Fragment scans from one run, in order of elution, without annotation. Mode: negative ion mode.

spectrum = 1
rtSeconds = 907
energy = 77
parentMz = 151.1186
#m/z | int [%]
151.1185 | 100
68.1177 | 14
71.8252 | 14
66.7825 | 12

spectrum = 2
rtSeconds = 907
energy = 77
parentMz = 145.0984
#m/z | int [%]
145.0982 | 100
81.7052 | 12

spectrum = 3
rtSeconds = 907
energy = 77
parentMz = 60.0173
#m/z | int [%]
60.0173 | 100

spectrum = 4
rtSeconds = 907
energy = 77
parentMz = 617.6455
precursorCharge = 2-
#m/z | int [%]
158.9254 | 100
647.2310 | 75
424.9788 | 73
810.3064 | 70
986.8947 | 69
621.7755 | 65
305.9840 | 57

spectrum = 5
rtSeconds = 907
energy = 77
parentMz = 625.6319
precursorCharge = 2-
#m/z | int [%]
848.2712 | 100
174.1816 | 99
323.0279 | 96
810.3096 | 92
183.2363 | 83
932.5711 | 79
444.2230 | 76
135.9019 | 74

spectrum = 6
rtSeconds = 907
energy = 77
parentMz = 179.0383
#m/z | int [%]
136.0996 | 100
93.4516 | 50
63.1881 | 49
101.5046 | 45
44.3809 | 45
91.6816 | 44
76.7700 | 42
44.6923 | 41
124.7479 | 41
98.5783 | 40

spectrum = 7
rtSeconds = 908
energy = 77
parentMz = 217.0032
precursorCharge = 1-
#m/z | int [%]
59.0139 | 100
174.9926 | 24
63.6901 | 8
52.2023 | 8
56.4556 | 8

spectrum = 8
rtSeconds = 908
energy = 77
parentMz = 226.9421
#m/z | int [%]
78.9591 | 100
226.9414 | 11
143.4322 | 6

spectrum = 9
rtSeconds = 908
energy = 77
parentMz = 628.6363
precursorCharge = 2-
#m/z | int [%]
264.7122 | 100
245.9211 | 98
328.0885 | 94
229.5267 | 84
146.1682 | 82

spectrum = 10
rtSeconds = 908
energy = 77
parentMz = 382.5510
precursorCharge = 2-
#m/z | int [%]
134.0475 | 100
92.1539 | 58

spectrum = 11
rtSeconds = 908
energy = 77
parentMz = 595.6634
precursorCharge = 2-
#m/z | int [%]
603.2625 | 100
158.9256 | 98
402.9952 | 83
788.3336 | 76
272.9571 | 56
384.9842 | 56
442.1944 | 40
323.0286 | 34
305.0181 | 29
343.9930 | 16
176.9359 | 16
460.2061 | 15
595.6622 | 14
128.0354 | 13
127.0513 | 11
789.3406 | 11
207.0771 | 10
770.3271 | 10
868.3021 | 9
145.0624 | 9
726.3316 | 9
585.2538 | 9
174.9805 | 9
288.1199 | 8
159.0778 | 8
290.9689 | 8
181.0982 | 7
211.0013 | 6

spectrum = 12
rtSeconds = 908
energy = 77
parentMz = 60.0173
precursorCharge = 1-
#m/z | int [%]
49.4816 | 100
49.0007 | 91

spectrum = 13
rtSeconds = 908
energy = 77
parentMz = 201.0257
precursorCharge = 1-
#m/z | int [%]
59.0139 | 100
201.0249 | 10
56.1357 | 6
109.9504 | 6

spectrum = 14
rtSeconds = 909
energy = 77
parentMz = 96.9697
#m/z | int [%]
78.9593 | 100
96.9698 | 31
79.9578 | 19
78.9653 | 14
76.9705 | 11

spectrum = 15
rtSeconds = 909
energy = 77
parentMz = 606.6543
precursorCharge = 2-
#m/z | int [%]
810.3162 | 100
625.2427 | 92
158.9256 | 84
402.9962 | 55
384.9852 | 43
272.9564 | 32
788.3282 | 24
424.9775 | 23
482.1878 | 20
305.0189 | 16
323.0274 | 15
312.9499 | 14
464.1789 | 13
811.3223 | 13
626.2507 | 12
353.1417 | 12
128.0352 | 11
442.1979 | 10
309.1557 | 10
721.2753 | 9
381.9697 | 9
176.9367 | 9
890.2812 | 9
465.1685 | 8
180.9081 | 8
563.2404 | 7
142.2505 | 7
581.2515 | 7

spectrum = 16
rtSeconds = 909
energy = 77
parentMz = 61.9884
#m/z | int [%]
61.9885 | 100
45.9936 | 8

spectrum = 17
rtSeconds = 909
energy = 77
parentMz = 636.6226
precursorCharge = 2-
#m/z | int [%]
362.1876 | 100
332.7896 | 93
252.3902 | 91
1013.4739 | 88
350.2757 | 88
214.8806 | 81

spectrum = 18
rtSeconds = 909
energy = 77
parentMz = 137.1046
#m/z | int [%]
137.1051 | 100
99.9261 | 33
94.9811 | 22
78.9594 | 15
114.8776 | 10
78.0293 | 10

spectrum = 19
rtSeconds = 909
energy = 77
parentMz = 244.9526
#m/z | int [%]
78.9592 | 100
156.9369 | 51
91.0042 | 42
80.4213 | 40

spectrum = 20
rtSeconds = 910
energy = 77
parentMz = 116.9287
#m/z | int [%]
116.9288 | 100
99.9260 | 39
73.0297 | 27

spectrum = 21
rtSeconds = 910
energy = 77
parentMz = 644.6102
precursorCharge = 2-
#m/z | int [%]
169.5728 | 100
447.9474 | 97
961.5807 | 94
171.7590 | 91
513.6379 | 85
346.0032 | 84
165.8860 | 82

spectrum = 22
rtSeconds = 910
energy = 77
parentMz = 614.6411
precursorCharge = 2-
#m/z | int [%]
826.2880 | 100
158.9257 | 89
788.3327 | 63
641.2184 | 62
402.9949 | 51
440.9546 | 30
305.0170 | 25
442.1945 | 24
140.4831 | 22
546.8779 | 20
201.7498 | 19

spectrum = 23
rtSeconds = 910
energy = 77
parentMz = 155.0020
#m/z | int [%]
56.4546 | 100

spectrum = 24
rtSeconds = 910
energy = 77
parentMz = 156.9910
#m/z | int [%]
59.0140 | 100
81.4734 | 10
59.5261 | 9
45.4569 | 9
55.4761 | 9
56.4483 | 9
71.6875 | 9
52.3439 | 8

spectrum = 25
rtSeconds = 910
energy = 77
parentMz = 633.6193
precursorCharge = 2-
#m/z | int [%]
166.0955 | 100
398.3961 | 99
629.5439 | 96
218.5223 | 95

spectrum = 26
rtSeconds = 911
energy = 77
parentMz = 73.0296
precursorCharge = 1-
#m/z | int [%]
73.0297 | 100

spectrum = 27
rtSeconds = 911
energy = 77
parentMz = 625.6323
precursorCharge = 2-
#m/z | int [%]
928.2424 | 100
841.4312 | 90
209.1661 | 85
971.3766 | 83
169.3423 | 82
141.6573 | 81

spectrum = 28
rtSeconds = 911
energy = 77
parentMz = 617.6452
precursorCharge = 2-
#m/z | int [%]
530.1691 | 100
810.3115 | 99
212.8138 | 98
268.3668 | 79

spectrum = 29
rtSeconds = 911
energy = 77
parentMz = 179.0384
#m/z | int [%]
136.1001 | 100
49.4203 | 49
138.8386 | 47
72.8722 | 47
46.7843 | 46
102.0461 | 42
45.8855 | 42

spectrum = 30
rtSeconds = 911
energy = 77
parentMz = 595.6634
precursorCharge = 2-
#m/z | int [%]
158.9257 | 100
603.2632 | 97
402.9951 | 75
788.3289 | 65
272.9575 | 56
384.9850 | 53
442.1945 | 47
323.0276 | 33
305.0181 | 22
176.9365 | 16
343.9955 | 13
128.0356 | 13
460.2067 | 12
127.0516 | 11
595.6637 | 11
145.0623 | 10
604.2709 | 10
770.3281 | 10
789.3383 | 9
868.2986 | 9
181.0986 | 9
585.2563 | 9
159.0773 | 9
174.9812 | 9
288.1233 | 8
207.0770 | 7
154.0988 | 7
225.0872 | 6

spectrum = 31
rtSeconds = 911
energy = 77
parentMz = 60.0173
#m/z | int [%]
60.0173 | 100

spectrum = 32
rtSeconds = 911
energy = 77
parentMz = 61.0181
#m/z | int [%]
61.0182 | 100

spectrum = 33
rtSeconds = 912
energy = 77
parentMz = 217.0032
#m/z | int [%]
59.0140 | 100
174.9931 | 27
65.0402 | 7
217.0035 | 7

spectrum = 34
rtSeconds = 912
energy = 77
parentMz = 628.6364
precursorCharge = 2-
#m/z | int [%]
498.9963 | 100
1142.5446 | 97
1205.0333 | 92
280.1546 | 86
186.7999 | 83
319.9265 | 79

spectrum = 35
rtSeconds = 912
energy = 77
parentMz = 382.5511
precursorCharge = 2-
#m/z | int [%]
134.0472 | 100
106.1512 | 67
161.0104 | 66
199.0194 | 60
407.4446 | 59
437.3896 | 57
99.6157 | 57

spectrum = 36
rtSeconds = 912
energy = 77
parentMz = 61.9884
#m/z | int [%]
61.9885 | 100
45.9935 | 7

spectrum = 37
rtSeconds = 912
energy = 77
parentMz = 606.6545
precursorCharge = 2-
#m/z | int [%]
158.9263 | 100
625.2472 | 90
810.3160 | 88
402.9949 | 75
272.9568 | 50
384.9875 | 47
482.1851 | 31
788.3205 | 28
563.2399 | 26
811.3295 | 26
1211.9257 | 24
770.6331 | 19

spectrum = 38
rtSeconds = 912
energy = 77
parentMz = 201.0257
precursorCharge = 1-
#m/z | int [%]
59.0139 | 100
70.5717 | 6
157.0351 | 5
59.0884 | 5
61.1205 | 5

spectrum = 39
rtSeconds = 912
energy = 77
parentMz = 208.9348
#m/z | int [%]
57.9320 | 100
83.0720 | 98
81.0643 | 97
74.9800 | 86
199.1008 | 85
54.9000 | 85
124.8666 | 85
81.9754 | 83
97.9714 | 83
172.1027 | 82
95.1207 | 81
86.0606 | 78
55.0676 | 75
73.0749 | 75
131.9238 | 75
47.8978 | 74
84.9126 | 73
68.0339 | 71
73.9417 | 68

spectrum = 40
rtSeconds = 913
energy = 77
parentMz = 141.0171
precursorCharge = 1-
#m/z | int [%]
59.0139 | 100

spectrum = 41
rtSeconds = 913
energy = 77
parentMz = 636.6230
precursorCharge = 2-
#m/z | int [%]
143.1012 | 100
146.8092 | 93
210.4302 | 89
140.0608 | 87
289.4604 | 85
174.8194 | 84

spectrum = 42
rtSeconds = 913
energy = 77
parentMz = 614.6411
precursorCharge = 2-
#m/z | int [%]
826.2837 | 100
158.9256 | 98
478.5840 | 80
141.8902 | 80
574.6087 | 78

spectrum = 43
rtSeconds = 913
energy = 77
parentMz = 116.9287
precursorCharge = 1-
#m/z | int [%]
116.9288 | 100
99.9260 | 42
73.0296 | 10

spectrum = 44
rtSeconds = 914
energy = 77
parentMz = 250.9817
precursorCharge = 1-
#m/z | int [%]
53.6157 | 100
50.4849 | 90
55.7985 | 86
83.8262 | 85
59.8541 | 85
66.6950 | 84

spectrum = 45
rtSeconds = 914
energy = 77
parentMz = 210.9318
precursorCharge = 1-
#m/z | int [%]
127.3668 | 100
78.5174 | 92
57.4725 | 88
118.6870 | 83
87.1089 | 76

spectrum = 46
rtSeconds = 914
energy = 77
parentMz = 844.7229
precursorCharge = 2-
#m/z | int [%]
734.6957 | 100
794.7156 | 60
152.9967 | 46
1077.9911 | 21
153.6034 | 16
188.3728 | 16
262.1908 | 16

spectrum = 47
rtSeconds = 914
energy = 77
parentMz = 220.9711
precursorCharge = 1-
#m/z | int [%]
178.9837 | 100
71.6037 | 54
56.6965 | 49
52.8254 | 48
213.1744 | 47

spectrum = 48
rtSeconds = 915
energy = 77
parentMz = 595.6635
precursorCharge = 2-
#m/z | int [%]
603.2631 | 100
158.9255 | 97
788.3318 | 71
402.9946 | 70
384.9856 | 55
442.1937 | 54
272.9571 | 51
323.0289 | 31
176.9366 | 21
305.0182 | 21
343.9954 | 16
128.0354 | 15
181.0990 | 11
460.2051 | 11
127.0517 | 11
789.3337 | 11
159.0779 | 10
145.0617 | 10
770.3262 | 10
595.6586 | 9
868.2969 | 9
604.2657 | 9
244.1297 | 8
325.6436 | 6
142.0517 | 5
204.6033 | 5

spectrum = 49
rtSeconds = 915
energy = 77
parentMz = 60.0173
#m/z | int [%]
60.0173 | 100

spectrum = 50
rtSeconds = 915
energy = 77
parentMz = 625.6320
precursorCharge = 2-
#m/z | int [%]
413.3020 | 100
866.9598 | 97
790.5222 | 87

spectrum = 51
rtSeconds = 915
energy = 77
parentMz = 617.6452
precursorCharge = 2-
#m/z | int [%]
622.8277 | 100
241.4790 | 97
1181.9677 | 97
599.4258 | 89
622.6805 | 79

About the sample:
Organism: Escherichia coli
MS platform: Thermo Orbitrap Exploris 240
Run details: dose: 4x MIC; time: 4 h; strain: clinical isolate; material: bacterial cell pellet
Project: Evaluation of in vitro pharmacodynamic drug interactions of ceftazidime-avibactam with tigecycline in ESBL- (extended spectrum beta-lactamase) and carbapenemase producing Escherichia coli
